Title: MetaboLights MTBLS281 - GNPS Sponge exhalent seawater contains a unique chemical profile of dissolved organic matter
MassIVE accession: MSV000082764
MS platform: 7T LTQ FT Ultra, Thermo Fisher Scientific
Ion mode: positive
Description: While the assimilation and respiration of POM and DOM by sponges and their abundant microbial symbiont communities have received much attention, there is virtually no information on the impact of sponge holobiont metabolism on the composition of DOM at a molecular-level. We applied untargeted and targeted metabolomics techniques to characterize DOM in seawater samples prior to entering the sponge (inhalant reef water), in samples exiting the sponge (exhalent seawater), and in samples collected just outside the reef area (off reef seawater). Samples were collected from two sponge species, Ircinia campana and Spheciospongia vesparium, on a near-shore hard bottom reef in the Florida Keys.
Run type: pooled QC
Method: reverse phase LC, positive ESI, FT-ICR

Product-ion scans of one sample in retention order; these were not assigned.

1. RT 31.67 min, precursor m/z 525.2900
strong (>30%): 457.163 479.273 481.071 507.288 508.202
medium (5-30%): 339.227 351.034 358.220 367.104 373.273 377.116 381.149 410.117 413.251 427.322 429.276 437.308 451.216 462.071 464.071 465.423 467.059 478.759 480.412 487.144 489.351 497.262 506.500

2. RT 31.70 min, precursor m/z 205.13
strong (>30%): 163.099 163.985 177.187 187.102 187.959 190.172
medium (5-30%): 98.951 110.062 122.832 132.059 134.991 136.150 136.970 146.137 147.113 148.119 149.116 150.070 160.192 161.044 162.056 168.070 175.089 176.188 196.161
weak (<5%): 105.871 109.119 133.127

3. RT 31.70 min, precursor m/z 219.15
strong (>30%): 203.090
medium (5-30%): 162.041 174.063 175.104 177.058 178.030 189.155 191.056 201.096 202.073
weak (<5%): 134.160 147.117 160.023 163.053 163.950 176.035 185.205 187.115 188.152 190.080 205.207 210.032

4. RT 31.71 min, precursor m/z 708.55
strong (>30%): 588.409 640.295 663.306
medium (5-30%): 367.366 380.412 388.983 432.106 439.132 463.242 477.195 491.312 513.407 517.604 533.635 548.202 562.241 607.372 610.061 624.407 648.582 662.156 664.154 665.502 680.384 681.316 690.531 691.316 692.103

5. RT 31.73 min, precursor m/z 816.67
strong (>30%): 283.259 346.341 359.271 386.164 442.345 546.056 631.244 758.311 769.862 775.835 798.264 799.310
medium (5-30%): 332.846 457.030 510.386 527.237 527.992 558.845 656.561 659.403 660.248 691.597 726.331 755.903 759.027 772.506 774.583 788.590

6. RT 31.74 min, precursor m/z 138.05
strong (>30%): 95.955 96.901 110.033 119.886
medium (5-30%): 111.097 120.972 122.988 130.015
weak (<5%): 92.869

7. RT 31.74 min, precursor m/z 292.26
strong (>30%): 219.157 274.213 275.063
medium (5-30%): 206.013 231.996 232.786 234.245 246.203 247.071 248.217 251.037 260.083 262.911 264.152 265.180 276.137
weak (<5%): 148.162 150.082 178.123 193.123 194.096 216.175 218.048 224.028 230.246 236.204 249.166 278.025

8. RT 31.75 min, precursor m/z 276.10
strong (>30%): 258.151
medium (5-30%): 164.085 174.126 175.148 190.119 191.019 192.006 202.031 203.173 204.087 205.192 215.164 216.075 217.030 218.224 230.103 231.092 232.228 233.128 234.210 244.142 245.024 247.077 248.144 257.265 259.033 261.155 267.074

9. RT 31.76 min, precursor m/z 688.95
strong (>30%): 511.888 629.567 645.649 652.863 670.207 671.384
medium (5-30%): 287.820 297.354 312.216 317.285 334.010 338.134 366.140 412.227 447.255 476.157 562.534 564.416 570.351 572.356 602.297 607.183 621.013 624.537 626.210 629.024 642.239 652.132

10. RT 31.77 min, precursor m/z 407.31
strong (>30%): 347.286 362.154 389.180 390.273
medium (5-30%): 204.093 231.161 233.261 238.259 242.097 245.049 250.898 271.285 294.099 294.866 314.232 321.097 322.064 339.125 347.941 349.124 361.184 363.234 364.265 365.110 371.197 379.243 380.130 393.187

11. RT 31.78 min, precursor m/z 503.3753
strong (>30%): 459.044 485.178 487.185
medium (5-30%): 193.109 206.964 319.255 345.130 357.027 389.342 404.115 415.220 429.362 435.260 439.290 441.173 442.212 443.332 457.109 458.320 459.690 460.271 461.174 464.120 467.340 468.502 475.395 476.208 486.184

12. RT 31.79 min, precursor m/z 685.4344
strong (>30%): 627.139 639.797 641.328 666.560 667.319
medium (5-30%): 201.056 230.164 252.263 319.149 342.781 348.994 389.359 462.327 507.471 513.055 518.215 525.312 527.233 540.420 543.472 554.566 597.481 613.174 625.392 639.262 648.790 656.231 668.208

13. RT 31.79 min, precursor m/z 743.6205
strong (>30%): 320.185 384.007 435.255 443.167 513.389 520.556 534.955 537.571 569.508 582.282 586.556 598.393 611.179 615.002 624.467 645.139 670.163 682.141 697.696 714.129 715.420 725.368 726.339
medium (5-30%): 342.336 343.071 394.042 541.986 581.233

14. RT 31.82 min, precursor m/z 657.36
strong (>30%): 299.125 364.891 474.437 529.205 531.160 542.142 595.120 612.930 614.172 639.521 640.342
medium (5-30%): 303.117 348.225 358.074 389.840 496.565 513.739 520.788 530.594 535.409 562.468 570.536 586.029 590.268 613.573 625.252 626.282 638.713

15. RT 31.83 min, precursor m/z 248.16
strong (>30%): 230.137 231.015
medium (5-30%): 124.104 147.045 148.019 151.108 162.118 178.076 188.216 189.190 190.153 191.102 192.154 202.233 203.070 204.159 205.047 206.209 206.919 212.065 216.930 218.198 219.150 220.183 233.190 239.226
weak (<5%): 162.913 165.050

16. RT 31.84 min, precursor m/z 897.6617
strong (>30%): 427.320 449.139 468.433 513.044 531.145 784.410 811.816 835.460 861.366 878.762
medium (5-30%): 319.064 455.277 481.230 495.321 504.379 509.457 525.241 532.373 551.276 617.675 681.867 760.740 761.529 797.365 800.538 879.414

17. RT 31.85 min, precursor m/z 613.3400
strong (>30%): 613.340
medium (5-30%): 595.197 596.331
weak (<5%): 190.035 348.319 352.165 353.237 410.677 413.247 426.220 428.998 442.301 483.343 490.166 507.500 533.182 542.501 544.973 545.950 553.064 554.213 565.172 567.228 568.770 569.476 570.389 585.144 594.188

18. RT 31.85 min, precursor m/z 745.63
strong (>30%): 356.252 361.406 395.285 413.222 416.429 440.349 450.142 470.136 530.182 535.760 544.365 559.408 592.326 600.302 624.238 627.093 686.386 688.299 701.532 702.583 727.236
medium (5-30%): 371.006 456.220 499.406 501.520 528.406 601.196 610.032

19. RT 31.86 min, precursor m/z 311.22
strong (>30%): 293.168 294.125
medium (5-30%): 184.180 186.080 187.039 224.962 226.057 227.151 228.907 231.145 239.171 240.197 243.029 251.200 252.200 255.087 256.081 265.257 266.096 267.177 268.156 269.289 270.270 275.258 283.145 284.102 295.193 296.151

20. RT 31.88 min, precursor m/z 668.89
strong (>30%): 523.215 599.973 622.479 623.282 624.290 625.236 641.334 650.300 651.272
medium (5-30%): 311.209 360.317 362.390 373.038 421.373 422.072 423.257 486.124 518.388 541.304 544.156 560.375 581.224 586.325 602.441 610.435 621.733 639.128 640.331

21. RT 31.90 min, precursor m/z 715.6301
strong (>30%): 547.437 555.137 647.009 657.199 671.129 688.455 697.168
medium (5-30%): 329.071 351.104 373.222 381.196 398.080 405.265 429.284 433.674 462.095 473.290 524.053 549.240 584.311 590.551 595.372 631.215 634.594 643.763 660.514 669.124 697.831

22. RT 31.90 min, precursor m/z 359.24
strong (>30%): 314.186 315.265 316.220 341.152 342.128
medium (5-30%): 216.124 219.972 228.154 235.208 241.164 258.015 262.162 273.128 286.305 297.137 299.093 300.245 301.061 302.204 304.022 313.308 317.212 318.053 324.356 331.031 332.125 340.115 343.182

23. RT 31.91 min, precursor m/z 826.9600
strong (>30%): 388.179 419.961 426.061 441.271 445.059 497.213 499.479 553.353 611.614 613.387 673.976 699.520 724.911 758.700 780.626 783.455 808.439 809.387
medium (5-30%): 323.030 356.313 389.295 433.434 469.118 520.246 574.231 683.417 690.736 698.284

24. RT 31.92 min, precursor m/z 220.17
strong (>30%): 202.091 203.031 204.217
medium (5-30%): 133.941 136.051 148.087 150.006 160.166 161.146 162.142 163.202 164.183 176.049 176.982 178.119 179.148 180.165 189.110 190.201 191.073 192.101 205.003
weak (<5%): 114.068 125.948 146.054 165.029 174.076 174.945

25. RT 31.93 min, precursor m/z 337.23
strong (>30%): 292.123 294.014 309.064 319.145 320.198
medium (5-30%): 149.061 224.178 231.855 241.824 250.203 255.318 263.274 265.003 266.157 267.066 275.153 277.175 278.019 278.837 280.107 281.208 282.087 291.083 293.138 295.154 301.302 310.211 321.051

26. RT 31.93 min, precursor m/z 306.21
strong (>30%): 288.071 289.160
medium (5-30%): 137.013 170.205 179.071 204.181 219.259 222.120 233.226 234.084 235.025 242.154 246.104 247.081 248.053 260.191 261.170 262.138 263.163 263.907 265.107 270.108 278.213 279.157 287.172 290.068 291.246 292.098

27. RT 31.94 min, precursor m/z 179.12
strong (>30%): 136.048 136.948 138.045 150.975 160.943 162.078
medium (5-30%): 84.996 95.095 97.100 109.967 122.001 122.953 124.135 124.983 125.870 135.028 147.194 149.141 150.187 152.001 159.041 164.053 165.153
weak (<5%): 85.876 95.879 106.959 108.116

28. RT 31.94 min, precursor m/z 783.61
strong (>30%): 632.171 639.356 739.251 749.533 765.310
medium (5-30%): 331.258 342.173 349.196 407.277 449.440 464.030 474.296 489.158 509.449 548.504 552.180 554.951 581.317 618.922 634.318 647.011 665.436 677.448 680.384 737.545 740.746 747.234 755.291

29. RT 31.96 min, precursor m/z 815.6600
strong (>30%): 493.462 505.127 561.297 639.527 725.292 755.504 757.430 773.336 797.338 799.039
medium (5-30%): 357.906 380.299 427.154 498.204 539.180 611.062 627.286 656.255 683.332 687.367 717.348 725.915 729.412 748.423 771.353 772.339 774.980 785.246

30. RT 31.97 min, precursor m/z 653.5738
strong (>30%): 219.220 281.080 399.210 526.274 551.387 577.733 585.320 593.489 607.857 609.370 610.057 634.984 636.261
medium (5-30%): 240.846 264.157 331.124 386.312 388.888 401.133 443.068 525.500 527.008 542.399 549.479 566.182 568.295 581.509 583.229

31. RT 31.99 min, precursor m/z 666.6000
strong (>30%): 620.010 623.546 648.398 649.269
medium (5-30%): 293.248 295.156 323.274 405.208 449.255 463.160 467.235 487.081 507.121 523.030 530.910 538.660 550.354 556.361 562.166 563.212 581.952 593.286 598.024 608.139 608.954 622.780 625.283 639.208

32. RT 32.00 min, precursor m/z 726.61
strong (>30%): 224.282 431.138 431.998 594.295 681.146 708.507 709.388
medium (5-30%): 282.156 310.344 368.880 370.292 402.018 410.714 423.508 447.928 448.514 486.551 562.152 595.631 625.490 637.142 654.911 658.148 682.265 684.478 686.127 695.308 699.257

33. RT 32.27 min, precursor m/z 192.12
strong (>30%): 110.006 151.033
medium (5-30%): 59.947 136.031 150.094 152.069 162.950 164.925 175.114
weak (<5%): 97.908 132.912 133.951 149.034 173.929

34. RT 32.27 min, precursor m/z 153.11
strong (>30%): 110.026 110.936 111.971 126.060 135.991
medium (5-30%): 69.915 71.956 107.002
weak (<5%): 83.110 123.984

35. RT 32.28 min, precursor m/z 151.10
strong (>30%): 110.078 111.125 124.061 134.018
medium (5-30%): 69.015 84.989 104.986 108.132 109.054 122.910
weak (<5%): 94.987

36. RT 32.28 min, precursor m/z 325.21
strong (>30%): 269.139
medium (5-30%): 268.172
weak (<5%): 213.100 283.352

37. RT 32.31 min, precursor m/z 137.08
strong (>30%): 94.952 110.025
medium (5-30%): 95.901 119.909
weak (<5%): 108.996

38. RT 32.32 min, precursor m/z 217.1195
strong (>30%): 175.032 176.045
medium (5-30%): 84.912 133.024 158.131 171.126 176.992 189.126 190.168 198.967 200.192 202.239

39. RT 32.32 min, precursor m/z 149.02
strong (>30%): 107.003 108.010 121.101 121.991
medium (5-30%): 81.077 93.070 95.053 109.095 131.084 132.162 133.062 133.897

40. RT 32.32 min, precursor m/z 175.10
strong (>30%): 133.047 134.035 134.931 146.925 148.080
medium (5-30%): 94.032 109.100 110.055 157.117 158.060 159.165 159.944
weak (<5%): 69.888

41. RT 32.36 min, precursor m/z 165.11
strong (>30%): 123.099 123.929 137.013
medium (5-30%): 83.083 83.934 94.925 104.931 107.064 108.860 110.938 118.975 121.987 124.926 136.066 147.080
weak (<5%): 79.029

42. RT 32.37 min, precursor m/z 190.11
strong (>30%): 148.920 149.962 163.082 173.219
medium (5-30%): 67.933 97.096 108.024 111.089 121.968 124.127 133.940 146.882 148.029 162.125 175.124
weak (<5%): 111.923 123.152 160.084 161.043

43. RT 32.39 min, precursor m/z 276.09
strong (>30%): 123.921 134.998 149.835 154.058 175.059 177.221 230.088 234.129 248.095 258.290
medium (5-30%): 110.960 111.909 125.902 140.017 162.118 166.044 167.975 169.135 174.031 181.032 190.128 202.112 217.022 231.250 235.205 241.195 247.292 273.214

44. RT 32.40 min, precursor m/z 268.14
strong (>30%): 211.980
medium (5-30%): 197.071 240.132
weak (<5%): 204.251 215.059 225.193 239.172

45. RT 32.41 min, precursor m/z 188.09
strong (>30%): 147.063 161.187 170.162
medium (5-30%): 134.027 135.886 148.090 152.135 160.174 171.074 173.102
weak (<5%): 134.943

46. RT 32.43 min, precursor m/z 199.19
strong (>30%): 170.971 181.058
medium (5-30%): 68.894 81.898 82.939 95.076 96.948 97.952 119.111 119.939 124.044 129.150 136.162 143.114 163.036 171.895
weak (<5%): 102.869 112.948 122.113

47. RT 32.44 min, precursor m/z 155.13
strong (>30%): 114.023 136.828 138.141
medium (5-30%): 82.876 95.960 98.953
weak (<5%): 109.044 126.965

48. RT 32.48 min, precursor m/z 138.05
strong (>30%): 94.940 95.959 96.921 110.038 119.903 121.035
medium (5-30%): 79.946 82.079 84.120 93.878 109.000 111.092 122.991

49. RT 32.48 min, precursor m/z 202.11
strong (>30%): 161.021 162.016 175.149
medium (5-30%): 136.071 142.054 146.131 160.097 166.117 170.117 173.995 185.106 187.128
weak (<5%): 83.024 120.954 132.946 144.865 159.117 173.105 184.054

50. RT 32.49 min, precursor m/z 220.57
strong (>30%): 161.145 176.900 178.115 179.074 193.081 202.016 203.060
medium (5-30%): 72.878 110.028 111.070 125.836 133.930 137.092 138.173 150.076 151.136 163.962 179.927 190.036 192.083 193.871 204.163
weak (<5%): 152.889 173.791

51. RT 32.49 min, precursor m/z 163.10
strong (>30%): 80.961 106.855 120.979 122.164 122.925 135.087 136.070
medium (5-30%): 95.942 97.057 108.947 109.920 116.960 119.949 134.120 145.019 146.091
